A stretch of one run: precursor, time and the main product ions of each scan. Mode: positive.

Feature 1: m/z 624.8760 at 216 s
89.0585 (19), 133.0852 (16), 177.1114 (13), 193.0495 (5), 540.0072 (6), 558.0163 (5), 612.8820 (6), 613.3857 (9), 615.3557 (8), 621.3959 (10), 621.8925 (8), 622.0298 (100), 622.3957 (6), 623.0320 (17)

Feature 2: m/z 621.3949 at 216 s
89.0583 (54), 133.0850 (84), 177.1107 (37), 221.1367 (18), 245.9372 (18), 475.9966 (19), 477.9911 (16), 540.0078 (21), 558.0205 (15), 612.8840 (67), 613.3862 (42), 613.8858 (20), 615.3634 (18), 621.3972 (100)

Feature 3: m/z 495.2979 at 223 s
89.0605 (3), 133.0872 (4), 396.3268 (55), 397.3302 (18), 398.3318 (2), 414.3370 (100), 415.3408 (27), 416.3454 (5), 495.2964 (24)

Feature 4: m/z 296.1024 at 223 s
126.0901 (3), 186.0313 (3), 264.0774 (100), 265.0813 (13), 296.1024 (84)

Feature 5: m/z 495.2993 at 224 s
89.0588 (17), 133.0847 (14), 166.0883 (5), 177.1117 (15), 188.1015 (5), 221.1384 (8), 232.1283 (6), 396.3252 (53), 397.3267 (15), 398.3314 (4), 414.3359 (100), 415.3387 (28), 416.3455 (9), 495.2966 (24)

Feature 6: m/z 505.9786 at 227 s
80.0551 (28), 89.0586 (100), 102.0678 (16), 111.0725 (9), 124.0812 (26), 133.0852 (98), 146.0935 (24), 155.0985 (21), 166.0898 (10), 168.1063 (12), 175.0977 (8), 177.1135 (52), 199.1235 (19), 221.1397 (16)

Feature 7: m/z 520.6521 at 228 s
80.0524 (13), 89.0584 (68), 90.0632 (12), 102.0669 (33), 124.0811 (38), 133.0852 (100), 155.0975 (36), 168.1063 (19), 177.1126 (67), 199.1231 (20), 221.1394 (27), 243.1543 (17), 265.1675 (26), 301.1496 (14)

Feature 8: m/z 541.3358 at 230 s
80.0542 (17), 87.0411 (11), 89.0592 (83), 102.0670 (17), 133.0850 (100), 146.0923 (15), 155.0997 (27), 166.0905 (14), 175.0905 (13), 177.1129 (44), 199.1247 (18), 215.1275 (15), 221.1373 (33), 243.1505 (15)

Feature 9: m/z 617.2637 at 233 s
89.0588 (34), 133.0840 (36), 140.0691 (40), 148.0738 (31), 287.1379 (100), 289.1556 (22), 301.1561 (24), 373.9706 (27), 393.9763 (33), 432.1960 (21), 477.9974 (21), 540.0089 (37), 573.2686 (37), 575.2856 (36)

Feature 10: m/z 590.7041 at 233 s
87.0414 (22), 89.0587 (81), 133.0853 (100), 134.0872 (20), 166.0931 (17), 177.1114 (84), 221.1382 (29), 232.1295 (23), 299.1431 (22), 299.1726 (19), 343.1659 (26), 466.2335 (21), 467.2375 (20), 587.3360 (17)

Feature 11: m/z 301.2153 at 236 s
79.0546 (16), 131.0844 (15), 133.1010 (19), 145.1017 (17), 160.1213 (16), 161.1304 (13), 187.1447 (24), 214.1507 (15), 227.1814 (20), 229.1243 (12), 242.1462 (15), 279.9309 (11), 283.2074 (21), 301.2166 (100)

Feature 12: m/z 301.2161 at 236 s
119.0835 (10), 121.0967 (11), 131.0853 (17), 133.0632 (11), 145.1022 (11), 146.0610 (10), 159.1168 (20), 183.0897 (10), 187.1463 (17), 189.1367 (12), 199.1501 (11), 219.1358 (10), 283.2020 (13), 301.2175 (100)

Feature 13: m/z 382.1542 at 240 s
152.0569 (5), 182.0495 (69), 183.0517 (14), 184.0469 (8), 194.0503 (16), 195.0586 (4), 202.1217 (4), 243.1502 (4), 250.1110 (91), 251.1161 (12), 362.2524 (4), 380.2047 (5), 380.2534 (4), 382.1572 (100)

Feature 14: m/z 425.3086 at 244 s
99.0776 (25), 117.0915 (100), 121.0964 (27), 175.1294 (23), 211.1014 (27), 212.1505 (31), 243.1383 (25), 251.1821 (36), 282.2043 (28), 289.1221 (24), 309.2275 (27), 355.2623 (32), 369.2418 (23), 370.2365 (24)

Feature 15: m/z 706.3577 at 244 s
124.0815 (12), 180.1020 (33), 219.1182 (13), 251.1396 (10), 295.1387 (16), 331.1341 (10), 404.2168 (26), 458.2075 (90), 459.2171 (34), 561.7345 (13), 582.2817 (11), 703.3430 (12), 704.3344 (20), 706.3622 (100)

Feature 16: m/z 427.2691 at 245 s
117.0914 (18), 124.0747 (9), 137.0739 (11), 166.0898 (8), 251.1785 (7), 292.1592 (7), 301.1615 (8), 330.0865 (7), 351.1496 (9), 375.2153 (8), 410.1432 (9), 425.1849 (11), 425.3051 (10), 427.2649 (100)

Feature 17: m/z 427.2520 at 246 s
161.0782 (8), 233.1342 (7), 267.1927 (8), 274.1732 (7), 282.1227 (8), 289.1033 (8), 407.7264 (8), 410.2238 (7), 416.6843 (8), 425.1259 (11), 425.1877 (12), 425.2491 (13), 425.3021 (10), 427.2462 (100)

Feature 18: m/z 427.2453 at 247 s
119.0833 (7), 130.0877 (7), 135.0815 (6), 159.1197 (6), 180.0539 (7), 187.1476 (8), 202.0916 (6), 228.1769 (6), 267.1675 (6), 300.1055 (6), 322.1645 (6), 355.2578 (8), 425.1727 (7), 427.2506 (100)

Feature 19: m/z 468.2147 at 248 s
225.1000 (8), 227.1179 (9), 249.1421 (7), 253.0927 (12), 271.1084 (8), 284.1157 (7), 288.1435 (7), 296.1284 (10), 299.1412 (13), 343.1332 (7), 390.1707 (8), 408.1927 (15), 427.2444 (17), 468.2159 (100)

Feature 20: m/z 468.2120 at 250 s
87.0434 (5), 160.0747 (8), 161.0737 (6), 215.0615 (6), 243.1140 (6), 256.1213 (5), 271.1099 (6), 299.1346 (8), 343.1321 (9), 408.1859 (9), 431.3168 (5), 449.2319 (6), 466.2336 (10), 468.2158 (100)

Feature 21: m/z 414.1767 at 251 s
118.0894 (48), 131.0835 (57), 132.0128 (46), 175.1456 (49), 222.0641 (49), 242.0516 (64), 243.0315 (55), 252.0998 (64), 269.1265 (48), 335.6791 (64), 372.1751 (71), 378.1515 (48), 396.1651 (100), 412.3133 (62)

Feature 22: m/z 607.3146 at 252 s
148.0750 (35), 166.0850 (100), 168.1025 (25), 180.0997 (18), 291.1693 (72), 293.1816 (22), 299.1374 (33), 301.1554 (19), 480.2094 (31), 481.2139 (18), 587.2912 (22), 588.2897 (16), 605.3033 (24), 607.3149 (71)

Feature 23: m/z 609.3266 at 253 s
148.0744 (26), 150.0907 (20), 166.0851 (100), 168.0981 (23), 180.1008 (22), 275.1762 (20), 291.1698 (64), 293.1844 (70), 301.1530 (20), 302.1567 (27), 303.1692 (52), 305.1490 (21), 607.3123 (78), 609.3311 (71)

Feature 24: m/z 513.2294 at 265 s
83.0487 (10), 131.0662 (13), 177.1098 (10), 326.6781 (12), 342.1853 (13), 393.1857 (14), 393.2747 (11), 451.3200 (10), 453.2060 (21), 457.3443 (11), 497.3343 (23), 510.2215 (13), 511.2664 (24), 513.2289 (100)

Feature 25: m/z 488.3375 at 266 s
121.0633 (5), 161.0958 (3), 161.1304 (5), 271.2043 (19), 272.2039 (4), 381.2784 (5), 410.3026 (11), 428.3139 (31), 429.3203 (6), 430.3308 (3), 470.3260 (10), 485.2896 (4), 486.3276 (3), 488.3393 (100)

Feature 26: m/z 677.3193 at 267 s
204.1009 (39), 218.0805 (14), 245.1415 (17), 266.1018 (39), 301.1531 (100), 303.1694 (50), 315.1689 (29), 316.1668 (15), 317.1870 (27), 341.1442 (18), 387.1572 (63), 516.2081 (21), 675.3071 (22), 677.3225 (58)

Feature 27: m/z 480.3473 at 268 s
123.0843 (7), 147.0218 (7), 151.1164 (7), 227.1141 (9), 233.1708 (7), 248.1577 (7), 273.1987 (7), 294.1257 (7), 357.1312 (7), 397.2814 (8), 461.3038 (11), 464.2133 (10), 478.3590 (9), 480.3511 (100)

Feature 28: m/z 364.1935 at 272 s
83.0841 (7), 129.0707 (11), 132.0101 (7), 143.0835 (11), 145.0680 (8), 165.1263 (7), 225.1474 (8), 242.1936 (13), 243.1809 (7), 259.1464 (15), 346.1860 (45), 347.1923 (15), 362.2614 (7), 364.1933 (100)

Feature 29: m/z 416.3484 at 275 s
121.0995 (6), 130.0623 (5), 145.0990 (6), 159.1178 (6), 175.1496 (6), 177.1294 (5), 253.1918 (15), 271.2064 (9), 273.2274 (8), 299.0517 (10), 396.2673 (5), 398.3491 (6), 414.3354 (81), 416.3545 (100)

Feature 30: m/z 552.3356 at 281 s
121.0987 (11), 215.1783 (13), 247.1214 (9), 254.1477 (9), 350.1851 (9), 377.2440 (9), 395.2958 (35), 396.2966 (11), 499.2957 (13), 516.3046 (17), 534.3138 (22), 548.5151 (10), 549.3593 (10), 552.3331 (100)

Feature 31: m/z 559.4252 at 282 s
87.0426 (14), 89.0584 (18), 117.0896 (90), 135.1030 (18), 175.1303 (77), 221.1355 (15), 233.1727 (63), 291.2179 (33), 298.1369 (13), 349.2608 (25), 541.3972 (100), 542.3913 (49), 557.3165 (17), 559.4260 (45)

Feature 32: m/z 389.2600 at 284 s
97.0637 (11), 109.0643 (13), 123.0796 (6), 145.1006 (7), 199.1491 (7), 227.1432 (6), 323.2361 (34), 324.2383 (10), 333.2222 (9), 351.2317 (28), 352.2346 (8), 369.2420 (100), 370.2455 (33), 387.2522 (69)

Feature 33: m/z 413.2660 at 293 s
81.0689 (5), 124.0738 (3), 130.0462 (3), 133.1000 (4), 199.1172 (3), 211.0385 (3), 271.2099 (5), 299.0614 (4), 300.0535 (3), 395.2782 (4), 396.3262 (5), 411.2410 (8), 411.2962 (8), 413.2678 (100)

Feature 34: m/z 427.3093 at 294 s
89.0592 (2), 171.1373 (100), 172.1417 (11), 409.2786 (15), 410.2772 (4)

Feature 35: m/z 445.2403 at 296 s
109.0999 (6), 147.1179 (5), 160.0720 (10), 213.1608 (5), 286.1943 (7), 287.2063 (6), 289.1504 (8), 299.0509 (7), 409.3519 (7), 425.2758 (9), 429.2973 (20), 430.2906 (8), 443.2485 (6), 445.2390 (100)

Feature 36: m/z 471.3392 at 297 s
89.0591 (3), 133.0845 (5), 135.1173 (2), 171.1378 (100), 172.1408 (12), 173.1425 (2), 453.3029 (16), 454.3063 (5), 469.2378 (3), 471.3387 (5)

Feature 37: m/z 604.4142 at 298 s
89.0591 (6), 133.0854 (8), 171.1370 (100), 172.1412 (11), 303.2169 (3), 585.3858 (17), 586.3863 (4), 602.4111 (53), 604.4146 (4)

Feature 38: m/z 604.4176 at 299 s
89.0591 (5), 133.0849 (6), 171.1375 (100), 172.1411 (10), 177.1107 (3), 585.3860 (14), 586.3925 (5), 602.4127 (47)

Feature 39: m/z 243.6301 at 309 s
145.1009 (9), 165.0210 (9), 165.0518 (9), 174.0936 (11), 186.0965 (9), 198.1377 (11), 199.1476 (11), 222.0974 (23), 223.1178 (18), 224.2102 (9), 231.1033 (9), 232.1192 (100), 233.0716 (10), 241.1298 (31)

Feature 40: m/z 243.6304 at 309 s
81.0691 (4), 113.9622 (4), 169.1588 (3), 181.0950 (4), 195.1062 (4), 199.0137 (3), 201.0947 (4), 211.1486 (5), 223.1103 (8), 227.1869 (5), 232.1236 (100), 234.1205 (4), 240.1158 (8), 241.1252 (28)

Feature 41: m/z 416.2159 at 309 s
91.0546 (2), 107.0834 (3), 119.0848 (100), 120.0883 (10), 135.0792 (11), 221.1533 (3), 281.1312 (3), 414.1549 (2), 414.2645 (3), 414.3075 (3), 414.3381 (3)

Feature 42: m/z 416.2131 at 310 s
81.0314 (2), 91.0532 (4), 107.0845 (3), 119.0849 (100), 120.0880 (12), 129.0530 (3), 133.0616 (2), 135.0791 (22), 136.0821 (2), 341.2043 (2), 409.1556 (2), 414.3137 (2), 414.3371 (3), 416.2126 (3)

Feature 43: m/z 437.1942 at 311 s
119.0850 (9), 155.0092 (10), 189.1654 (9), 201.1611 (11), 213.1347 (7), 220.1180 (9), 297.1560 (7), 379.4534 (7), 391.1480 (15), 408.1153 (7), 409.1578 (9), 417.4560 (7), 423.1696 (12), 437.1880 (100)

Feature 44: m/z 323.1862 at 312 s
123.1134 (96), 143.1021 (80), 152.0621 (75), 157.0986 (78), 171.1526 (78), 209.1001 (94), 215.1004 (75), 235.1687 (69), 238.0996 (78), 263.1679 (94), 285.0907 (69), 314.1340 (75), 321.1771 (71), 321.2387 (100)

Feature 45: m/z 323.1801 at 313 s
82.0734 (11), 97.0678 (13), 123.1190 (12), 136.9650 (11), 149.0857 (9), 155.0278 (18), 165.0841 (14), 172.0708 (10), 223.0056 (10), 243.0489 (9), 263.1622 (21), 284.8090 (11), 307.2318 (10), 323.1840 (100)

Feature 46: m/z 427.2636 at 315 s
149.1291 (4), 155.0076 (5), 216.0687 (4), 239.1570 (4), 247.1767 (4), 254.2470 (16), 285.2436 (100), 286.2420 (15), 365.2043 (4), 402.1633 (4), 408.2562 (27), 425.2055 (4), 425.2415 (6), 427.2603 (5)

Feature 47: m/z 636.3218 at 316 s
143.0852 (10), 145.1015 (14), 154.9973 (10), 199.1476 (100), 200.1512 (25), 259.1709 (32), 317.0620 (10), 319.1917 (20), 379.2511 (10), 437.2514 (13), 496.2549 (10), 557.2914 (15), 559.2771 (75), 560.2812 (12)

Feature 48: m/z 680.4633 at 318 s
87.0433 (7), 101.0947 (6), 175.1501 (7), 286.1836 (7), 321.2382 (9), 335.1746 (10), 337.1095 (8), 353.2693 (9), 369.0557 (6), 414.2643 (8), 537.6857 (6), 659.4039 (6), 678.4193 (9), 680.4663 (100)

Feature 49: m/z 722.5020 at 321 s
149.1301 (5), 161.1298 (5), 243.2102 (11), 339.2662 (7), 357.2785 (100), 358.2830 (35), 359.2828 (5), 375.2900 (11), 410.3257 (43), 411.3291 (12), 413.2680 (10), 415.2843 (23), 423.1743 (5), 642.3105 (5)

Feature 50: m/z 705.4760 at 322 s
149.1327 (6), 243.2089 (4), 247.1697 (4), 261.1904 (4), 337.2511 (5), 339.2674 (4), 340.2729 (4), 355.2633 (14), 357.2783 (100), 358.2827 (28), 359.2824 (4), 373.2743 (10), 374.2755 (4), 375.2870 (6)

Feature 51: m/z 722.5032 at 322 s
135.1184 (7), 175.1464 (7), 355.2631 (6), 357.2787 (100), 358.2851 (33), 359.2851 (7), 375.2904 (22), 376.2948 (8), 408.3112 (9), 410.3261 (43), 411.3271 (9), 413.2657 (15), 415.2854 (17), 433.2969 (7)

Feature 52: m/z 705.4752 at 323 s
215.1791 (3), 243.2106 (3), 261.1847 (3), 337.2520 (10), 339.2684 (4), 355.2634 (36), 356.2606 (6), 357.2784 (100), 358.2844 (23), 359.2816 (4), 373.2733 (26), 374.2755 (10), 375.2835 (9), 703.4360 (4)

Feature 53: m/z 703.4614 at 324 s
209.1305 (8), 215.1845 (9), 285.2210 (7), 337.2525 (27), 338.2556 (9), 339.2570 (6), 355.2612 (84), 356.2665 (24), 357.2780 (100), 358.2841 (24), 373.2730 (70), 374.2787 (22), 375.2900 (9), 405.1606 (14)

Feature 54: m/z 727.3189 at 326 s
133.0844 (13), 215.1055 (11), 225.1647 (12), 285.1892 (16), 324.2729 (10), 357.2818 (11), 413.2631 (22), 415.2898 (11), 665.3101 (13), 667.2992 (26), 668.3036 (12), 703.3027 (19), 725.3527 (26), 727.3196 (100)

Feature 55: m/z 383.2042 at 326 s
103.0733 (15), 123.1183 (11), 133.0949 (11), 185.1154 (19), 188.1448 (11), 263.1699 (11), 323.1793 (14), 324.1952 (15), 340.2401 (13), 354.1466 (13), 363.0899 (11), 363.3076 (12), 380.4418 (12), 383.2033 (100)

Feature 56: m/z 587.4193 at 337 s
89.0587 (5), 133.0849 (6), 177.1104 (3), 199.1688 (100), 200.1725 (11), 569.3893 (17), 570.3876 (4), 587.4202 (17)

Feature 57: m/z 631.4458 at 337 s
89.0588 (4), 133.0845 (5), 162.0759 (3), 177.1119 (2), 199.1693 (100), 200.1721 (14), 469.2931 (2), 613.4163 (14), 614.4184 (5), 631.4456 (19)

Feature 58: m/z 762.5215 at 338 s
89.0593 (9), 133.0847 (11), 177.1128 (5), 199.1687 (100), 200.1724 (13), 201.1756 (2), 243.1947 (3), 745.4979 (7), 746.4963 (2), 762.5236 (62)

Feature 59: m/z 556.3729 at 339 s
89.0594 (4), 133.0824 (10), 165.0919 (5), 199.1691 (100), 200.1682 (15), 291.2335 (6), 329.2566 (4), 473.3417 (5), 539.3438 (9), 540.3281 (6), 548.8341 (6), 553.2598 (5), 554.3466 (5), 556.3699 (38)

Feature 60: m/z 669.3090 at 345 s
171.1181 (5), 227.1795 (17), 228.1817 (5), 287.2045 (3), 369.2040 (4), 429.2313 (4), 487.2602 (3), 489.2500 (4), 549.2684 (8), 550.2715 (5), 609.2922 (23), 610.2936 (10), 667.3307 (11), 669.3120 (100)

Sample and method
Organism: Homo sapiens
Acquired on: maXis
Study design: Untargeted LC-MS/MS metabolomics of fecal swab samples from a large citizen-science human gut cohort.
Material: feces
Extract: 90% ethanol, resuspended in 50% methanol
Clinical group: healthy
Title: AmericanGut3K dataset
Tags: Fecal
MassIVE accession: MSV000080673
